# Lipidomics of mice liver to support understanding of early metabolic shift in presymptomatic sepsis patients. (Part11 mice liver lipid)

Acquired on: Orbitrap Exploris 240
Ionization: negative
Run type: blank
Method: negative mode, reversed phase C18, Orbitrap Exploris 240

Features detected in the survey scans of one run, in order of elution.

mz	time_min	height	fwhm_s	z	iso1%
716.777	10.08	2.4e4	11	-	-
244.849	10.09	2.6e4	35	-	-
496.103	10.12	2.8e4	28	-	-
526.848	10.13	3.4e4	22	-	-
698.793	10.13	2.7e4	15	-	-
336.931	10.14	2.8e4	17	-	-
648.791	10.14	2.7e4	10	-	-
450.846	10.14	2.6e4	5	-	-
650.801	10.16	3.5e4	26	1	63
452.845	10.17	2.8e4	13	-	-
541.839	10.17	2.7e4	5	-	-
587.836	10.18	3.1e4	24	-	-
619.787	10.18	2.6e4	9	-	-
706.759	10.19	3.3e4	36	-	-
509.879	10.19	2.7e4	7	-	-
206.979	10.19	2.4e4	18	-	-
562.817	10.20	3.2e4	5	-	-
780.761	10.21	4.2e4	52	-	-
630.807	10.21	2.6e4	10	-	-
656.809	10.22	3.4e4	5	-	-
618.781	10.22	3.3e4	19	-	-
427.858	10.22	2.8e4	4	-	-
324.942	10.22	2.6e4	18	-	-
258.952	10.23	3.6e4	56	-	-
774.746	10.23	2.8e4	19	-	-
231.871	10.23	2.6e4	7	-	-
440.909	10.24	2.6e4	56	-	-
784.763	10.25	3.1e4	9	-	-
227.894	10.25	2.9e4	9	-	-
374.846	10.27	2.7e4	30	-	-
232.764	10.28	4.7e4	16	-	-
436.816	10.28	2.7e4	12	-	-
686.767	10.28	2.5e4	9	-	-
535.288	10.29	2.5e4	23	-	-
206.979	10.29	2.5e4	9	-	-
208.936	10.30	2.6e4	11	-	-
225.798	10.31	4.5e4	7	-	-
429.877	10.31	4.5e4	8	-	-
299.919	10.31	3.7e4	46	-	-
416.074	10.31	3.1e4	6	-	-
424.844	10.31	3.0e4	4	-	-
271.921	10.31	2.9e4	14	-	-
365.884	10.32	5.4e4	5	-	-
391.887	10.32	3.4e4	13	-	-
418.071	10.32	3.4e4	4	-	-
616.224	10.32	3.4e4	10	-	-
344.885	10.32	3.3e4	49	-	-
227.495	10.32	3.1e4	24	-	-
284.856	10.32	2.6e4	15	-	-
320.875	10.33	3.4e4	9	-	-
619.787	10.33	2.6e4	5	-	-
214.783	10.34	3.3e4	62	-	-
572.791	10.34	2.5e4	5	-	-
564.830	10.35	3.5e4	5	-	-
608.331	10.35	2.6e4	16	-	-
582.818	10.36	3.8e4	21	-	-
690.844	10.36	3.1e4	10	-	-
504.804	10.37	3.2e4	29	-	-
206.979	10.37	2.9e4	13	-	-
452.845	10.37	2.8e4	10	-	-
826.753	10.37	2.7e4	24	-	-
216.937	10.40	4.4e4	5	-	-
362.940	10.42	3.8e4	15	-	-
728.812	10.43	3.5e4	21	-	-
297.004	10.43	2.6e4	6	-	-
1095.218	10.44	4.6e4	7	-	-
557.816	10.44	3.0e4	34	-	-
318.852	10.44	2.9e4	24	-	-
503.141	10.44	2.6e4	3	-	-
842.796	10.44	2.5e4	15	-	-
1098.218	10.45	3.0e4	6	-	-
246.965	10.45	2.5e4	11	-	-
764.781	10.46	3.6e4	33	-	-
698.792	10.47	2.7e4	11	-	-
310.905	10.47	2.4e4	17	-	-
1096.218	10.48	4.4e4	9	1	98
568.832	10.48	3.1e4	14	-	-
786.773	10.48	2.5e4	7	-	-
690.778	10.50	3.3e4	31	-	-
269.933	10.50	2.7e4	43	-	-
293.179	10.50	2.7e4	15	-	-
324.882	10.51	3.0e4	21	-	-
666.780	10.52	3.5e4	11	-	-
222.028	10.52	3.0e4	72	-	-
206.855	10.52	2.7e4	24	-	-
329.085	10.54	2.5e4	32	-	-
312.857	10.54	2.4e4	20	-	-
758.765	10.55	3.1e4	17	-	-
546.838	10.55	2.6e4	20	-	-
424.843	10.55	2.6e4	17	-	-
784.765	10.56	2.8e4	11	-	-
790.782	10.57	3.0e4	32	-	-
309.860	10.57	2.4e4	5	-	-
465.247	10.58	3.4e4	55	-	-
690.843	10.58	2.6e4	9	-	-
231.871	10.59	2.5e4	4	-	-
225.798	10.61	3.6e4	5	-	-
367.906	10.61	3.2e4	42	-	-
358.860	10.61	2.6e4	16	-	-
349.944	10.62	3.3e4	49	-	-
619.787	10.62	3.0e4	15	-	-
346.881	10.65	2.7e4	9	-	-
568.832	10.66	2.6e4	11	-	-
650.797	10.67	3.1e4	17	-	-
515.115	10.68	3.7e4	16	-	-
328.904	10.68	2.5e4	9	-	-
418.072	10.69	2.9e4	11	-	-
842.794	10.69	2.6e4	5	-	-
640.836	10.70	2.6e4	18	-	-
504.804	10.72	3.1e4	8	-	-
225.002	10.72	2.9e4	9	-	-
429.877	10.72	2.7e4	15	-	-
598.854	10.73	3.2e4	13	-	-
832.768	10.73	2.6e4	5	-	-
310.859	10.73	2.5e4	17	-	-
562.817	10.74	3.4e4	20	-	-
587.836	10.74	2.6e4	29	-	-
684.826	10.75	3.1e4	61	-	-
618.783	10.75	3.1e4	11	-	-
371.901	10.75	2.9e4	11	-	-
469.870	10.75	2.6e4	12	-	-
293.179	10.75	2.5e4	29	-	-
706.760	10.76	2.5e4	8	-	-
608.814	10.76	2.5e4	7	-	-
284.950	10.77	2.6e4	13	-	-
786.773	10.78	2.6e4	7	-	-
391.031	10.78	2.5e4	32	-	-
366.911	10.79	2.7e4	7	-	-
571.851	10.80	2.8e4	10	-	-
306.909	10.80	2.8e4	24	-	-
519.850	10.80	2.5e4	9	-	-
593.853	10.80	2.4e4	31	-	-
274.960	10.81	3.2e4	50	-	-
391.887	10.81	2.9e4	7	-	-
249.905	10.81	2.5e4	9	-	-
842.795	10.84	2.5e4	9	-	-
441.892	10.85	3.6e4	11	-	-
830.760	10.85	3.3e4	7	-	-
770.797	10.85	2.5e4	9	-	-
535.289	10.86	3.0e4	6	-	-
206.855	10.86	2.6e4	8	-	-
482.870	10.87	3.4e4	20	-	-
269.933	10.87	2.8e4	17	-	-
311.875	10.88	3.7e4	18	-	-
616.840	10.88	3.0e4	32	-	-
427.858	10.89	3.2e4	11	-	-
442.834	10.89	2.9e4	7	-	-
910.720	10.90	3.6e4	12	-	-
291.200	10.90	3.3e4	10	-	-
384.935	10.90	2.9e4	34	-	-
790.781	10.91	3.3e4	13	-	-
526.849	10.91	2.9e4	22	-	-
362.935	10.92	3.8e4	7	-	-
468.835	10.92	2.5e4	8	-	-
774.745	10.94	2.7e4	26	-	-
220.845	10.94	2.5e4	11	-	-
608.811	10.95	2.8e4	15	-	-
362.940	10.96	3.3e4	8	-	-
463.896	10.96	3.1e4	11	-	-
784.766	10.96	2.9e4	20	-	-
301.863	10.97	3.0e4	6	-	-
557.816	10.98	3.0e4	25	-	-
248.849	10.98	2.8e4	9	-	-
300.003	10.98	2.6e4	11	-	-
608.331	10.99	3.7e4	53	-	-
310.859	11.00	2.8e4	46	-	-
280.825	11.01	4.5e4	22	-	-
628.873	11.01	2.7e4	3	-	-
324.882	11.02	2.6e4	13	-	-
362.934	11.02	2.5e4	7	-	-
424.843	11.02	2.4e4	7	-	-
656.808	11.03	3.9e4	20	-	-
598.854	11.03	2.9e4	12	-	-
258.952	11.05	2.8e4	50	-	-
826.753	11.05	2.7e4	26	-	-
636.820	11.05	2.5e4	5	-	-
630.804	11.06	3.2e4	31	-	-
503.140	11.06	2.7e4	17	-	-
391.031	11.06	2.7e4	18	-	-
690.843	11.07	3.2e4	22	-	-
770.794	11.07	2.6e4	9	-	-
572.792	11.07	2.5e4	9	-	-
690.777	11.09	3.6e4	9	-	-
260.983	11.09	2.6e4	5	-	-
326.904	11.09	2.6e4	5	-	-
544.840	11.10	3.6e4	92	-	-
320.875	11.10	2.9e4	21	-	-
612.829	11.10	2.8e4	6	-	-
206.979	11.10	2.7e4	5	-	-
373.904	11.10	2.7e4	11	-	-
541.839	11.10	2.4e4	15	-	-
227.494	11.11	2.8e4	53	-	-
582.819	11.12	4.5e4	7	-	-
362.940	11.12	3.8e4	5	-	-
452.845	11.12	3.3e4	12	-	-
848.746	11.12	2.7e4	7	-	-
640.838	11.12	2.5e4	14	-	-
493.111	11.12	2.5e4	5	-	-
242.852	11.15	5.7e4	15	-	-
313.968	11.15	3.3e4	17	-	-
284.950	11.15	2.9e4	7	-	-
593.853	11.15	2.6e4	16	-	-
250.980	11.15	2.4e4	6	-	-
396.891	11.16	2.6e4	13	-	-
414.882	11.18	2.7e4	7	-	-
362.935	11.19	3.9e4	30	-	-
374.846	11.19	3.4e4	28	-	-
344.884	11.19	3.3e4	7	-	-
385.879	11.19	2.7e4	11	-	-
218.844	11.19	2.7e4	17	-	-
504.804	11.19	2.7e4	25	-	-
234.762	11.20	3.3e4	18	-	-
346.894	11.20	2.5e4	9	-	-
630.803	11.21	3.4e4	7	-	-
780.761	11.21	3.2e4	12	-	-
299.919	11.21	2.5e4	9	-	-
427.858	11.22	2.8e4	17	-	-
690.776	11.23	2.8e4	5	-	-
752.814	11.24	2.9e4	13	-	-
628.872	11.24	2.7e4	7	-	-
590.834	11.25	2.6e4	13	-	-
770.796	11.27	2.7e4	8	-	-
684.827	11.28	3.4e4	13	-	-
336.931	11.28	3.0e4	72	-	-
312.857	11.28	2.6e4	29	-	-
568.832	11.29	3.4e4	26	-	-
526.849	11.29	3.0e4	15	-	-
388.874	11.30	4.0e4	11	-	-
734.765	11.30	3.2e4	10	-	-
217.850	11.30	2.8e4	9	-	-
290.873	11.30	2.5e4	7	-	-
396.891	11.32	3.0e4	22	-	-
496.103	11.32	2.6e4	7	-	-
588.820	11.33	4.3e4	20	-	-
271.921	11.33	2.7e4	32	-	-
318.023	11.33	2.5e4	9	-	-
344.884	11.33	2.5e4	11	-	-
362.940	11.34	3.5e4	13	-	-
414.882	11.34	2.9e4	4	-	-
770.734	11.34	2.9e4	5	-	-
858.768	11.34	2.5e4	8	-	-
535.289	11.35	2.9e4	10	-	-
716.777	11.35	2.7e4	17	-	-
326.904	11.36	3.0e4	65	-	-
243.955	11.36	2.5e4	10	-	-
222.811	11.38	3.4e4	14	-	-
320.848	11.38	2.7e4	13	-	-
340.203	11.38	2.5e4	22	-	-
706.756	11.39	3.2e4	22	-	-
231.871	11.39	2.5e4	21	-	-
433.871	11.40	3.4e4	54	-	-
320.875	11.41	3.0e4	15	-	-
774.746	11.42	3.5e4	5	-	-
452.845	11.42	2.7e4	16	-	-
299.919	11.42	2.6e4	5	-	-
501.858	11.42	2.5e4	8	-	-
718.786	11.43	3.6e4	16	-	-
728.811	11.44	2.9e4	26	-	-
760.763	11.45	3.0e4	11	-	-
214.783	11.48	3.4e4	24	-	-
238.871	11.49	4.3e4	9	-	-
842.732	11.49	2.9e4	18	-	-
447.849	11.49	2.9e4	22	-	-
418.072	11.49	2.7e4	11	-	-
444.881	11.49	2.7e4	9	-	-
690.778	11.51	3.9e4	50	-	-
790.782	11.51	3.5e4	63	-	-
452.863	11.51	3.3e4	59	-	-
526.849	11.51	2.8e4	11	-	-
358.860	11.51	2.6e4	33	-	-
784.766	11.52	2.8e4	10	-	-
556.806	11.53	3.4e4	19	-	-
587.837	11.53	3.0e4	27	-	-
656.808	11.53	2.9e4	9	-	-
312.857	11.53	2.5e4	16	-	-
429.877	11.54	5.2e4	7	-	-
313.968	11.54	4.6e4	11	-	-
535.288	11.54	3.0e4	9	-	-
265.904	11.54	2.9e4	24	-	-
385.878	11.54	2.8e4	7	-	-
400.848	11.54	2.4e4	6	-	-
706.759	11.55	3.5e4	17	-	-
832.768	11.55	2.5e4	11	-	-
225.799	11.56	2.7e4	10	-	-
410.898	11.59	4.1e4	49	-	-
440.909	11.59	2.4e4	4	-	-
724.798	11.60	2.6e4	6	-	-
317.892	11.60	2.5e4	19	-	-
311.875	11.61	2.6e4	23	-	-
440.828	11.61	2.5e4	21	-	-
520.832	11.62	3.2e4	15	-	-
318.852	11.62	3.0e4	14	-	-
366.911	11.62	2.7e4	8	-	-
503.141	11.62	2.6e4	3	-	-
290.873	11.62	2.5e4	12	-	-
227.495	11.63	2.7e4	25	-	-
324.882	11.63	2.5e4	6	-	-
598.854	11.64	2.9e4	27	-	-
206.855	11.64	2.8e4	18	-	-
269.933	11.66	3.3e4	54	-	-
465.247	11.66	3.2e4	30	-	-
503.862	11.66	2.4e4	11	-	-
352.854	11.67	4.4e4	5	-	-
336.931	11.67	2.5e4	11	-	-
692.778	11.68	2.9e4	7	-	-
786.771	11.68	2.5e4	17	-	-
306.909	11.70	3.0e4	21	-	-
504.804	11.70	2.7e4	9	-	-
346.882	11.70	2.5e4	23	-	-
622.789	11.71	3.6e4	5	-	-
320.848	11.71	2.6e4	19	-	-
508.815	11.72	3.2e4	18	-	-
684.826	11.72	2.9e4	39	-	-
344.885	11.73	2.8e4	17	-	-
440.909	11.73	2.5e4	9	-	-
206.979	11.74	2.7e4	16	-	-
634.762	11.74	2.5e4	15	-	-
612.827	11.74	2.5e4	11	-	-
650.801	11.75	3.7e4	24	-	-
543.224	11.75	2.5e4	5	-	-
650.868	11.76	2.9e4	5	-	-
718.786	11.78	3.9e4	19	-	-
690.844	11.80	3.3e4	91	-	-
322.845	11.80	2.6e4	33	-	-
362.935	11.81	3.4e4	7	-	-
258.952	11.82	3.4e4	21	-	-
702.749	11.82	2.8e4	20	-	-
826.753	11.82	2.7e4	11	-	-
842.795	11.82	2.5e4	4	-	-
541.839	11.82	2.5e4	9	-	-
564.829	11.83	4.7e4	27	-	-
568.832	11.83	3.0e4	11	-	-
784.765	11.83	2.8e4	7	-	-
384.935	11.83	2.7e4	24	-	-
416.074	11.85	3.2e4	32	-	-
299.919	11.85	2.8e4	21	-	-
517.112	11.85	2.8e4	13	-	-
848.746	11.85	2.6e4	14	-	-
583.825	11.85	2.6e4	9	-	-
728.812	11.86	3.1e4	17	-	-
208.936	11.86	2.5e4	29	-	-
616.839	11.87	3.4e4	65	-	-
225.002	11.87	3.1e4	19	-	-
401.882	11.87	2.5e4	18	-	-
758.766	11.89	3.6e4	51	-	-
402.884	11.89	2.6e4	7	-	-
362.936	11.91	2.7e4	3	-	-
310.859	11.91	2.5e4	23	-	-
297.003	11.91	2.4e4	8	-	-
220.845	11.92	2.7e4	78	-	-
309.860	11.92	2.6e4	5	-	-
246.965	11.92	2.5e4	79	-	-
842.733	11.92	2.4e4	7	-	-
650.803	11.93	3.5e4	17	-	-
651.810	11.93	2.7e4	5	-	-
770.795	11.94	3.3e4	7	-	-
519.850	11.94	2.6e4	9	-	-
362.940	11.95	3.8e4	7	-	-
676.801	11.95	2.7e4	14	-	-
526.849	11.97	3.2e4	51	-	-
225.799	11.98	3.4e4	18	-	-
618.783	11.98	2.9e4	5	-	-
544.840	11.98	2.5e4	22	-	-
239.903	11.99	3.2e4	28	-	-
728.812	11.99	3.0e4	28	-	-
703.751	11.99	3.0e4	6	-	-
200.859	12.01	4.1e4	4	-	-
222.811	12.01	3.4e4	31	-	-
608.814	12.01	2.6e4	7	-	-
482.870	12.01	2.6e4	3	-	-
440.828	12.03	2.8e4	17	-	-
572.851	12.04	3.7e4	34	-	-
328.904	12.04	2.6e4	9	-	-
784.765	12.04	2.5e4	15	-	-
344.885	12.05	3.6e4	30	-	-
590.834	12.05	3.5e4	4	-	-
630.805	12.05	3.1e4	55	-	-
227.494	12.05	2.7e4	27	-	-
634.761	12.05	2.5e4	12	-	-
836.778	12.06	3.8e4	38	-	-
504.804	12.06	2.7e4	33	-	-
476.852	12.07	2.6e4	11	-	-
305.216	12.07	2.5e4	11	-	-
686.767	12.08	3.1e4	6	-	-
786.772	12.08	3.0e4	14	-	-
598.795	12.08	2.5e4	7	-	-
493.112	12.09	2.8e4	7	-	-
318.852	12.09	2.6e4	15	-	-
780.826	12.09	2.5e4	7	-	-
768.792	12.10	5.5e4	4	-	-
826.752	12.13	3.5e4	11	-	-
706.759	12.13	2.5e4	15	-	-
313.968	12.14	3.9e4	15	-	-
234.761	12.15	2.7e4	22	-	-
598.854	12.16	3.5e4	22	-	-
243.955	12.16	2.8e4	22	-	-
391.031	12.16	2.6e4	34	-	-
656.808	12.17	3.7e4	12	-	-
349.944	12.17	3.5e4	23	-	-
206.979	12.17	3.1e4	11	-	-
